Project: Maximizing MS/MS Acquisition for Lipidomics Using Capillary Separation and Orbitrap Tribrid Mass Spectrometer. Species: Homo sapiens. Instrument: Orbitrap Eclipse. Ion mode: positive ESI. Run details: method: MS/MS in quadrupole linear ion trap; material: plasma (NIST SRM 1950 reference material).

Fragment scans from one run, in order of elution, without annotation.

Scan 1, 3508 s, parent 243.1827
54.949 (100)
56.939 (90)
102.023 (85)
113.044 (97)
116.963 (43)
119.138 (44)
148.990 (42)
157.131 (51)
177.961 (39)
215.130 (34)

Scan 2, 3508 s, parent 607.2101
91.013 (23)
167.981 (21)
221.218 (58)
224.855 (100)
239.130 (57)
240.246 (44)
299.179 (39)
300.130 (28)
449.337 (29)
449.654 (30)

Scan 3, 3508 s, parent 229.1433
54.947 (12)
57.085 (6)
68.970 (21)
88.075 (10)
95.105 (6)
100.024 (100)
108.023 (31)
114.041 (17)
115.133 (11)
229.140 (66)

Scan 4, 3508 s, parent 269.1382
54.914 (57)
56.941 (47)
68.997 (18)
71.068 (42)
85.074 (12)
99.088 (100)
99.973 (73)
140.968 (12)
158.046 (72)
196.151 (13)

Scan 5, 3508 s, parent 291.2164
56.950 (100)
83.013 (28)
97.025 (34)
99.047 (27)
109.111 (46)
120.978 (53)
123.059 (30)
125.092 (30)
231.144 (30)
273.126 (35)

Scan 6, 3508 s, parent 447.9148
91.007 (34)
98.975 (100)
148.915 (29)
209.023 (34)
211.040 (48)
318.724 (23)
320.852 (35)
359.974 (70)
360.886 (31)
362.009 (88)

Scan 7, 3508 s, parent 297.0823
55.014 (24)
56.996 (32)
69.035 (21)
72.913 (22)
75.083 (32)
90.962 (29)
226.081 (51)
226.925 (45)
227.963 (100)
283.994 (46)

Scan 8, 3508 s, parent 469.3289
111.001 (36)
127.007 (57)
149.126 (100)
210.213 (43)
226.016 (49)
294.160 (44)
309.279 (39)
364.210 (54)
424.169 (42)
451.016 (39)

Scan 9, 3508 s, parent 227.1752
54.991 (100)
73.019 (20)
83.056 (52)
121.037 (5)
209.098 (6)

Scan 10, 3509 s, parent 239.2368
56.897 (18)
73.016 (50)
89.082 (43)
91.089 (83)
94.959 (15)
105.056 (41)
133.038 (12)
137.141 (12)
161.019 (13)
221.057 (100)

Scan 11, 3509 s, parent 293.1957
72.975 (11)
91.102 (34)
225.060 (100)
226.989 (14)

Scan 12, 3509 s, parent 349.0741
56.935 (10)
98.961 (7)
109.053 (6)
119.094 (12)
147.067 (70)
149.158 (11)
228.943 (100)
243.098 (10)
271.078 (16)
331.138 (6)

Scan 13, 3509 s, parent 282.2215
57.031 (100)
59.017 (43)
71.043 (33)
72.976 (54)
85.103 (41)
91.109 (66)
164.916 (32)
264.260 (45)
266.031 (63)
267.857 (93)

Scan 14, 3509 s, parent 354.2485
56.924 (28)
58.966 (50)
87.016 (100)
87.966 (24)
117.093 (12)
210.043 (18)
224.962 (12)
324.328 (15)
326.206 (16)
336.070 (13)

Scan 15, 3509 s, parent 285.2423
55.005 (28)
56.990 (68)
62.959 (32)
85.026 (28)
95.127 (33)
99.053 (56)
144.112 (42)
159.879 (65)
216.173 (32)
268.939 (100)

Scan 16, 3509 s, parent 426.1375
57.014 (13)
71.032 (20)
121.112 (12)
122.066 (6)
139.076 (36)
140.156 (15)
185.111 (24)
186.109 (14)
203.065 (100)
203.991 (59)

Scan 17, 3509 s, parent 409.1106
59.021 (13)
101.046 (18)
212.147 (18)
228.910 (64)
230.031 (85)
231.104 (13)
270.932 (45)
272.021 (100)
338.687 (27)
348.993 (19)

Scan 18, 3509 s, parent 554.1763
221.068 (43)
223.146 (70)
226.095 (34)
226.960 (73)
227.948 (33)
238.931 (46)
241.138 (100)
297.140 (39)
301.102 (54)
354.984 (76)

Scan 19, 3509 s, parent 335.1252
56.963 (26)
71.028 (38)
85.044 (52)
121.063 (100)
148.925 (88)
234.896 (49)
240.808 (38)
241.115 (32)
288.981 (24)
317.186 (32)

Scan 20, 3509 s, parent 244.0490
54.949 (74)
73.000 (23)
83.067 (100)
84.975 (12)
112.016 (11)
129.962 (10)
131.941 (7)
157.962 (8)
160.010 (38)
216.052 (11)

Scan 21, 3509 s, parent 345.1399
95.056 (11)
98.966 (8)
181.112 (7)
204.104 (29)
222.070 (96)
223.162 (7)
238.926 (7)
303.284 (7)
327.264 (12)
345.139 (100)

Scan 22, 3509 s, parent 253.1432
57.004 (53)
69.046 (29)
84.940 (19)
95.035 (28)
97.009 (19)
98.925 (100)
122.945 (31)
141.014 (66)
179.066 (29)
197.056 (81)

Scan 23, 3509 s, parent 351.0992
100.971 (100)
136.858 (13)
141.088 (10)
151.197 (15)
184.117 (10)
200.163 (10)
228.038 (70)
241.019 (16)
305.007 (9)
333.060 (20)

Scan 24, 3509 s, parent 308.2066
56.981 (66)
58.932 (49)
71.055 (15)
72.956 (17)
101.073 (100)
115.102 (22)
121.035 (27)
122.024 (19)
128.966 (19)
291.059 (19)

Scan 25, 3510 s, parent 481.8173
90.970 (60)
248.954 (54)
269.021 (51)
374.021 (44)
385.040 (41)
407.739 (56)
409.836 (39)
425.747 (100)
436.200 (48)
444.015 (49)

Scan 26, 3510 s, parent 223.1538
73.040 (14)
75.041 (6)
91.065 (14)
93.003 (6)
148.942 (100)
177.032 (7)
209.069 (7)
223.157 (24)

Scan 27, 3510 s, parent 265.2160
56.924 (100)
83.075 (33)
107.005 (31)
109.100 (41)
120.947 (33)
138.910 (35)
149.031 (64)
159.009 (33)
177.137 (55)
219.171 (34)

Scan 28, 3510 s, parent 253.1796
80.959 (42)
94.959 (100)
96.131 (33)
97.079 (33)
111.079 (35)
158.954 (32)
180.088 (35)
195.139 (38)
226.008 (61)
236.041 (45)

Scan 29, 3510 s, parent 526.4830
100.054 (100)
101.007 (15)
135.108 (10)
175.012 (8)
202.111 (8)
244.921 (11)
280.014 (11)
406.319 (10)
410.763 (8)
468.316 (9)

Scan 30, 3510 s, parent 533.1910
90.990 (24)
148.972 (36)
221.011 (56)
222.082 (46)
224.918 (21)
225.265 (22)
239.076 (100)
240.138 (57)
296.025 (28)
300.085 (36)

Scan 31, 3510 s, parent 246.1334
55.033 (11)
68.991 (56)
97.013 (24)
113.951 (28)
115.051 (100)
133.910 (12)
161.955 (49)
164.058 (14)
217.915 (40)
222.998 (10)

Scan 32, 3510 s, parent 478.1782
166.964 (60)
221.117 (60)
223.037 (73)
225.014 (80)
227.051 (61)
239.093 (88)
241.008 (68)
297.119 (68)
301.071 (89)
371.106 (100)

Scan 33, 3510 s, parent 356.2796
57.026 (18)
72.922 (58)
74.012 (18)
84.984 (9)
91.034 (95)
165.021 (9)
249.148 (20)
270.118 (17)
284.998 (46)
285.979 (100)

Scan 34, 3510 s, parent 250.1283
56.966 (42)
81.109 (93)
91.041 (42)
100.970 (61)
105.043 (41)
162.018 (65)
194.149 (45)
204.103 (35)
205.928 (53)
232.107 (100)

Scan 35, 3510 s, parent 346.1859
86.999 (51)
99.094 (72)
108.042 (34)
155.102 (23)
220.068 (22)
221.979 (43)
223.165 (24)
246.274 (23)
328.226 (27)
346.188 (100)

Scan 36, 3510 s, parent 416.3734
56.927 (22)
72.906 (19)
90.981 (28)
111.031 (30)
119.080 (13)
128.969 (100)
147.079 (34)
216.080 (23)
246.810 (12)
345.971 (53)

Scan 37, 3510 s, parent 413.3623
71.105 (39)
85.071 (24)
95.101 (23)
102.073 (100)
140.080 (24)
174.095 (23)
185.042 (23)
273.200 (21)
325.302 (20)
396.033 (29)

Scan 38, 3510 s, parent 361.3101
56.971 (16)
83.086 (17)
97.124 (16)
100.924 (22)
128.936 (100)
163.165 (31)
164.023 (31)
185.006 (28)
259.008 (15)
343.184 (29)

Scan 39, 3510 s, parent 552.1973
221.111 (81)
222.023 (38)
223.092 (45)
225.024 (44)
227.037 (41)
239.080 (100)
240.137 (50)
241.084 (70)
301.000 (46)
371.119 (56)

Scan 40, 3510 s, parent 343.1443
56.943 (19)
73.012 (50)
91.066 (73)
91.973 (13)
93.031 (15)
101.032 (14)
162.995 (100)
202.115 (30)
245.099 (15)
327.189 (22)

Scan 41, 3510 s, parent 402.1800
99.068 (97)
100.033 (34)
221.086 (28)
222.050 (59)
225.050 (73)
226.027 (100)
239.056 (40)
240.040 (59)
296.124 (67)
299.961 (43)

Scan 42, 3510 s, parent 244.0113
54.946 (74)
73.037 (23)
83.074 (100)
84.901 (11)
111.996 (13)
130.006 (7)
132.007 (9)
159.922 (39)
215.949 (16)
226.060 (8)

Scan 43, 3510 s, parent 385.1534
73.004 (31)
148.917 (30)
221.109 (35)
223.136 (37)
224.995 (68)
225.893 (29)
227.043 (100)
239.067 (32)
241.009 (47)
300.937 (35)

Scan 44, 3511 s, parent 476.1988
149.043 (27)
222.097 (29)
224.049 (30)
225.057 (31)
227.092 (39)
298.077 (37)
300.018 (41)
301.097 (31)
301.858 (27)
372.180 (100)

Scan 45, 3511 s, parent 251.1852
57.030 (36)
58.930 (100)
95.101 (16)
98.958 (17)
101.099 (19)
149.058 (29)
150.160 (23)
196.025 (43)
228.808 (18)
235.141 (49)

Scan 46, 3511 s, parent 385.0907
73.009 (18)
91.034 (14)
149.046 (22)
167.053 (25)
221.039 (43)
225.084 (100)
226.914 (15)
239.045 (58)
295.078 (19)
298.956 (22)

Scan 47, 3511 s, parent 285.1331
56.995 (53)
62.956 (48)
95.078 (35)
98.954 (65)
142.076 (56)
143.117 (42)
159.915 (100)
160.850 (40)
215.987 (65)
268.922 (46)

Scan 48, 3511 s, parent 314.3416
54.931 (44)
81.041 (25)
90.955 (100)
91.951 (52)
99.059 (6)
149.037 (44)
150.047 (29)
225.065 (47)
226.089 (6)

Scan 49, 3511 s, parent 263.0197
81.003 (54)
95.107 (58)
109.059 (84)
123.070 (77)
135.149 (90)
147.051 (53)
162.840 (72)
202.980 (59)
217.165 (53)
245.048 (100)

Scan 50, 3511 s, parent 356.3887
57.001 (32)
71.096 (16)
73.038 (75)
74.009 (16)
90.941 (66)
92.080 (22)
161.108 (17)
249.139 (40)
285.013 (30)
286.054 (100)

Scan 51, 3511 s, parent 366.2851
56.956 (63)
58.943 (63)
101.057 (100)
123.130 (18)
157.081 (59)
191.072 (19)
260.165 (19)
335.230 (22)
348.253 (21)
349.265 (27)

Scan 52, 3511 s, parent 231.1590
56.921 (100)
69.024 (67)
105.111 (54)
120.954 (53)
146.944 (43)
156.976 (49)
161.051 (51)
175.119 (61)
185.085 (46)
212.971 (53)

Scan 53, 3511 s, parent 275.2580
56.917 (70)
71.011 (54)
89.032 (44)
95.075 (44)
107.068 (42)
121.127 (40)
135.082 (62)
163.015 (50)
173.115 (43)
257.121 (100)

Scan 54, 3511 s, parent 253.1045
56.922 (50)
95.066 (18)
99.033 (100)
109.058 (27)
123.099 (28)
140.968 (53)
151.050 (22)
179.072 (34)
197.091 (76)
228.994 (70)

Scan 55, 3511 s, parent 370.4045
149.065 (77)
150.081 (44)
166.950 (81)
168.016 (52)
280.960 (12)
281.980 (24)
283.971 (10)
299.062 (42)
300.046 (100)
328.055 (43)

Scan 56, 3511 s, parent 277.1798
56.974 (31)
59.889 (71)
81.052 (30)
101.016 (47)
115.084 (27)
161.978 (36)
165.072 (27)
172.114 (29)
204.025 (25)
236.067 (100)

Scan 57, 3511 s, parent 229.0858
69.057 (24)
83.040 (7)
88.007 (8)
95.057 (6)
96.947 (5)
100.050 (100)
108.059 (20)
109.055 (5)
114.100 (14)
150.965 (8)

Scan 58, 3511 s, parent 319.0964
54.935 (9)
56.960 (15)
95.036 (11)
99.072 (100)
113.034 (9)
121.073 (44)
187.133 (9)
220.952 (10)
224.988 (22)
230.890 (9)

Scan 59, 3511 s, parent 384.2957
57.009 (37)
59.027 (100)
117.056 (19)
175.013 (24)
178.934 (16)
227.041 (20)
243.125 (18)
288.777 (18)
338.225 (24)
339.999 (24)

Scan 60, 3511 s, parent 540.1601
222.914 (58)
265.931 (31)
300.779 (27)
301.104 (100)
302.859 (47)
373.022 (26)
386.050 (28)
419.012 (51)
436.151 (27)
483.890 (26)

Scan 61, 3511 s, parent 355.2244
72.996 (72)
91.043 (62)
269.098 (18)
284.935 (100)

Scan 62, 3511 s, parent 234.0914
54.939 (15)
71.002 (14)
83.053 (16)
84.908 (11)
101.014 (15)
111.041 (51)
129.017 (12)
154.971 (59)
173.050 (70)
217.077 (100)

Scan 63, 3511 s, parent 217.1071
76.962 (23)
95.094 (100)
105.071 (18)
140.980 (33)
161.036 (6)
201.183 (5)
203.143 (5)

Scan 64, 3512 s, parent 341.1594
54.915 (17)
56.959 (5)
73.054 (84)
91.114 (82)
99.062 (100)
324.971 (29)
341.159 (24)

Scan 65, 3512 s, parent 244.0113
69.013 (54)
83.094 (9)
97.017 (10)
111.050 (10)
113.969 (12)
115.086 (100)
131.837 (9)
159.966 (10)
161.986 (63)
218.020 (33)

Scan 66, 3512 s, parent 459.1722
148.966 (93)
166.999 (56)
168.090 (50)
221.229 (63)
225.008 (88)
226.019 (60)
239.105 (76)
240.066 (100)
299.018 (76)
299.991 (89)

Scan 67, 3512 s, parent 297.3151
57.013 (26)
69.024 (12)
73.060 (28)
81.088 (19)
91.018 (28)
93.051 (11)
225.041 (36)
226.060 (11)
227.026 (100)
283.034 (16)

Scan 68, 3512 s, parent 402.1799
56.893 (47)
149.040 (100)
225.000 (75)
226.203 (39)
227.001 (70)
228.020 (68)
239.913 (68)
240.887 (45)
298.090 (61)
302.067 (42)

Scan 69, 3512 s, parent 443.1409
57.071 (5)
71.105 (12)
139.122 (13)
185.139 (20)
203.169 (100)
240.080 (5)

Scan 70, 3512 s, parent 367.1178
58.893 (11)
85.006 (15)
191.113 (5)
226.006 (35)
230.877 (5)
243.988 (100)
261.896 (7)
268.974 (6)

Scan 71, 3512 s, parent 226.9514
54.960 (100)
72.977 (20)
83.104 (51)

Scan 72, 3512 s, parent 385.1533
71.087 (26)
91.033 (19)
101.126 (25)
111.093 (50)
129.027 (100)
147.029 (53)
226.102 (13)
226.938 (14)
242.041 (12)
354.954 (15)

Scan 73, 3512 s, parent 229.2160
54.932 (9)
56.970 (4)
68.973 (18)
95.044 (6)
97.033 (4)
100.014 (100)
108.054 (25)
114.050 (11)
115.076 (8)
151.083 (7)

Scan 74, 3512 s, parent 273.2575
56.954 (67)
66.905 (29)
160.962 (34)
174.958 (84)
189.127 (41)
198.923 (76)
211.107 (33)
215.100 (47)
245.188 (41)
255.267 (100)

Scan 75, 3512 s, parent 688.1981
149.173 (31)
301.022 (36)
356.910 (85)
358.829 (40)
360.860 (50)
362.977 (100)
428.905 (38)
431.971 (56)
595.908 (35)
652.314 (46)

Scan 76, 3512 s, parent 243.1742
54.952 (79)
57.059 (80)
80.933 (34)
104.997 (41)
113.012 (100)
116.922 (51)
134.953 (41)
145.066 (29)
159.067 (27)
201.041 (57)

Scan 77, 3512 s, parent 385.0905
91.040 (35)
166.997 (21)
223.096 (23)
225.034 (61)
225.999 (19)
227.057 (100)
239.021 (39)
241.034 (29)
299.126 (20)
301.060 (39)

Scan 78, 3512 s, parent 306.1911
70.924 (18)
82.933 (11)
90.925 (17)
99.105 (22)
108.985 (12)
120.979 (100)
149.007 (23)
163.071 (16)
212.987 (11)
289.249 (14)

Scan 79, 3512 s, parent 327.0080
56.899 (5)
91.093 (5)
98.904 (33)
221.089 (78)
225.026 (27)
227.068 (10)
229.156 (6)
233.954 (5)
239.086 (100)
293.230 (5)

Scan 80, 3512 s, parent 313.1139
54.942 (61)
71.033 (43)
80.988 (46)
91.014 (87)
91.966 (62)
121.075 (51)
139.099 (100)
148.962 (77)
203.132 (93)
226.137 (60)

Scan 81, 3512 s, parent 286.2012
56.959 (77)
83.038 (28)
98.936 (28)
145.063 (43)
161.048 (51)
163.048 (99)
216.969 (51)
218.846 (37)
219.168 (100)
268.125 (38)

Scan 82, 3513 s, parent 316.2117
56.990 (100)
70.938 (40)
92.064 (48)
138.965 (50)
140.021 (56)
203.154 (51)
203.795 (42)
216.060 (57)
227.000 (57)
259.941 (52)

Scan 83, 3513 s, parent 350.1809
83.096 (44)
117.034 (65)
147.030 (100)
148.026 (58)
150.065 (40)
171.039 (52)
181.960 (43)
211.098 (47)
243.144 (43)
332.293 (47)

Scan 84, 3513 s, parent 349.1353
56.982 (12)
90.996 (6)
118.954 (8)
137.107 (10)
147.051 (100)
148.856 (15)
228.955 (28)
288.951 (6)
313.357 (7)
331.127 (7)

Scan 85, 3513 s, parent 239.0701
44.930 (49)
58.935 (17)
73.044 (35)
89.025 (38)
91.081 (62)
95.032 (19)
105.083 (40)
109.141 (14)
123.074 (15)
221.052 (100)

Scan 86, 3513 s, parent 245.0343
54.996 (27)
84.045 (26)
86.080 (21)
98.986 (29)
144.918 (57)
160.928 (68)
162.945 (100)
204.104 (43)
216.963 (53)
221.999 (77)

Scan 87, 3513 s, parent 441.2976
99.025 (100)
352.110 (38)

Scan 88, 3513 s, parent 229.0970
54.953 (12)
69.069 (21)
83.061 (12)
88.035 (7)
95.039 (8)
100.001 (100)
108.011 (35)
114.106 (13)
115.066 (10)
150.944 (9)

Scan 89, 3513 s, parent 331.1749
56.938 (6)
91.051 (12)
92.008 (7)
99.021 (100)
101.042 (5)
107.990 (8)
149.981 (5)
176.921 (8)
228.967 (15)
270.929 (8)

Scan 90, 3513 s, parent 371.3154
73.012 (75)
90.993 (74)
111.113 (25)
112.042 (26)
129.134 (26)
148.983 (25)
285.124 (58)
287.063 (100)
355.063 (30)
357.112 (33)

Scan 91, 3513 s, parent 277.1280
56.979 (20)
147.115 (11)
156.994 (30)
159.079 (20)
171.166 (10)
177.071 (12)
179.122 (12)
183.137 (13)
221.063 (24)
235.181 (100)

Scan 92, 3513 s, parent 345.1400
99.053 (72)
108.035 (88)
115.053 (48)
128.977 (56)
177.054 (52)
191.243 (45)
202.087 (55)
224.005 (100)
252.729 (47)
305.203 (39)

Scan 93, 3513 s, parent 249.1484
57.030 (61)
59.040 (31)
95.026 (12)
105.087 (14)
118.066 (55)
123.103 (16)
160.161 (25)
161.067 (91)
193.167 (100)
231.195 (33)

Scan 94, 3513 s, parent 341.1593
56.989 (30)
70.961 (18)
72.952 (100)
74.041 (23)
90.958 (97)
92.087 (33)
98.927 (37)
270.081 (13)
307.293 (10)
325.925 (37)

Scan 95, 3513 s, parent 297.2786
54.971 (15)
56.938 (17)
69.029 (15)
72.994 (26)
90.950 (21)
225.044 (29)
227.042 (100)
229.003 (12)
281.086 (13)
283.015 (15)

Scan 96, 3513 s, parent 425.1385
56.914 (65)
99.061 (100)
100.024 (57)
152.096 (29)
201.075 (34)
285.225 (27)
287.208 (25)
318.966 (24)
365.103 (51)
383.060 (51)

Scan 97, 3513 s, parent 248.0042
56.973 (100)
70.946 (51)
83.076 (42)
87.898 (41)
112.917 (40)
119.990 (58)
120.917 (36)
129.115 (73)
163.873 (43)
192.196 (48)

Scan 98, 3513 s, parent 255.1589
54.941 (45)
56.955 (100)
69.039 (56)
70.977 (36)
81.037 (29)
95.130 (35)
97.043 (45)
98.987 (32)
142.019 (42)
237.075 (38)

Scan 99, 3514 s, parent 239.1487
72.994 (33)
89.006 (24)
91.005 (45)
92.062 (28)
105.062 (27)
105.997 (28)
114.058 (16)
157.970 (24)
222.019 (100)
223.015 (13)

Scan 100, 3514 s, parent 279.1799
56.937 (58)
72.914 (96)
81.015 (34)
91.097 (81)
149.028 (34)
149.877 (32)
150.885 (34)
265.059 (100)
266.756 (79)
267.135 (74)

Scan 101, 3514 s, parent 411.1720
121.062 (12)
194.854 (9)
231.097 (13)
232.799 (10)
273.007 (20)
327.103 (100)
351.009 (12)
369.153 (54)
393.243 (10)
393.796 (9)

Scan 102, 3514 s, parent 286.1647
56.956 (49)
85.019 (35)
125.090 (21)
144.950 (54)
160.961 (29)
163.104 (51)
216.975 (47)
218.980 (100)
244.917 (24)
270.056 (32)

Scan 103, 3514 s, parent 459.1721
72.965 (11)
91.027 (12)
149.058 (11)
167.017 (10)
340.985 (15)
358.940 (100)
429.070 (35)
445.200 (4)

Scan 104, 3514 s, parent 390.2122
85.952 (24)
99.073 (24)
101.133 (32)
150.054 (23)
174.801 (24)
187.071 (38)
226.058 (26)
354.855 (30)
355.176 (100)
373.252 (25)

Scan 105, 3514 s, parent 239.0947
54.942 (48)
56.946 (100)
69.084 (59)
71.006 (33)
82.998 (44)
97.078 (41)
105.112 (44)
111.119 (52)
195.078 (34)
223.085 (49)

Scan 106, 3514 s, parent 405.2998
57.004 (46)
70.999 (100)
72.978 (38)
149.050 (47)
173.046 (32)
186.965 (32)
222.813 (51)
226.009 (33)
226.941 (97)
299.251 (70)

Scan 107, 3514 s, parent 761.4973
166.988 (35)
225.023 (26)
299.140 (50)
300.117 (100)
301.086 (51)
355.862 (25)
358.321 (33)
359.101 (29)
361.040 (44)
418.172 (25)

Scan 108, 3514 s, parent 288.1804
56.957 (87)
69.004 (100)
72.921 (59)
95.095 (66)
96.979 (71)
99.985 (85)
111.112 (65)
215.928 (60)
253.198 (71)
270.188 (62)

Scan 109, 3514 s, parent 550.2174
220.993 (37)
222.108 (59)
223.134 (32)
225.941 (28)
226.981 (68)
239.094 (42)
240.100 (46)
241.083 (100)
242.024 (36)
372.171 (35)

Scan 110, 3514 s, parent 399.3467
55.060 (38)
56.940 (58)
71.068 (71)
83.096 (55)
88.101 (100)
100.992 (70)
111.003 (58)
129.103 (68)
198.966 (74)
259.110 (43)

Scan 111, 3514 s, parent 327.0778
56.947 (7)
73.060 (10)
91.077 (11)
98.976 (19)
153.039 (5)
154.088 (6)
221.054 (63)
225.052 (30)
233.825 (6)
238.983 (100)

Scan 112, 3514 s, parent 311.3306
56.941 (7)
69.007 (4)
70.960 (5)
72.940 (19)
91.036 (17)
221.052 (79)
225.008 (44)
227.055 (8)
239.067 (100)

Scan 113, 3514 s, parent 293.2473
56.942 (8)
58.890 (13)
95.130 (6)
101.089 (100)
123.123 (8)
135.103 (7)
147.051 (5)
148.991 (19)
173.130 (5)
233.250 (6)

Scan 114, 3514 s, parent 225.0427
54.955 (100)
56.994 (4)
68.965 (4)
72.951 (21)
83.094 (55)
95.098 (4)
107.132 (4)
209.219 (6)

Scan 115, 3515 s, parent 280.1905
56.906 (27)
57.898 (10)
101.069 (10)
148.964 (97)
149.935 (100)
165.052 (4)
207.046 (14)

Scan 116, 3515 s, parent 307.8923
73.029 (20)
90.985 (73)
101.042 (100)
121.023 (16)
128.846 (21)
149.960 (12)
170.883 (17)
241.117 (14)
290.985 (13)
291.305 (30)

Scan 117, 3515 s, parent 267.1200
57.030 (51)
80.970 (48)
84.974 (33)
95.104 (27)
99.089 (71)
123.052 (26)
164.983 (28)
209.121 (27)
230.930 (28)
249.027 (100)

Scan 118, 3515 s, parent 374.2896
72.942 (43)
74.059 (28)
91.016 (73)
213.094 (98)
286.106 (34)
287.081 (53)
288.121 (100)
356.107 (34)
357.933 (32)
358.355 (53)
